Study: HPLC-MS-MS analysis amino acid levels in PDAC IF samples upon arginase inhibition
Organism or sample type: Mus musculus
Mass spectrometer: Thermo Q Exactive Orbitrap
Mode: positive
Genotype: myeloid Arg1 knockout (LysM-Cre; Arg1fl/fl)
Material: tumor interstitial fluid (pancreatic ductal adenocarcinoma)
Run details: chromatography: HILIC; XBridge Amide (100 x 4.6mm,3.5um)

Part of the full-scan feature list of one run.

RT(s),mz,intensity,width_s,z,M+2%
417,295.066,5.7e5,8,1,-
417,126.066,3.9e5,7,-,-
417,199.180,3.0e5,9,-,-
417,402.233,2.6e5,7,-,-
417,155.087,2.5e5,7,-,-
417,242.113,2.3e5,6,-,-
417,266.138,2.2e5,6,-,-
417,407.188,2.0e5,6,-,-
417,446.259,1.7e5,7,-,-
417,196.096,1.5e5,7,-,-
417,137.064,1.3e5,9,-,-
417,146.117,1.2e5,13,-,-
417,137.056,8.7e4,9,-,-
417,287.196,8.5e4,7,-,-
417,98.096,8.3e4,6,-,-
417,121.974,7.4e4,10,-,-
417,214.942,7.1e4,4,-,-
417,230.916,7.0e4,4,-,-
417,261.131,6.8e4,33,-,-
417,300.180,6.4e4,4,-,-
417,104.107,5.4e4,38,-,-
417,305.157,5.0e4,6,-,-
417,123.091,4.2e4,39,-,-
417,290.159,4.1e4,9,-,-
417,178.123,4.0e4,6,-,-
417,260.185,3.2e4,7,-,-
418,210.133,4.3e5,9,-,-
418,166.072,4.2e5,7,-,-
418,198.010,2.4e5,10,-,-
418,182.048,1.4e5,10,-,-
418,263.139,1.1e5,10,-,-
418,209.987,1.1e5,21,-,-
418,298.114,7.7e4,10,-,-
418,211.984,7.1e4,10,-,-
418,239.211,6.5e4,6,-,-
418,236.150,6.2e4,6,-,-
418,158.981,3.4e4,9,-,-
418,191.132,3.2e4,6,-,-
420,240.102,5.2e5,9,1,-
420,100.112,4.7e5,9,1,-
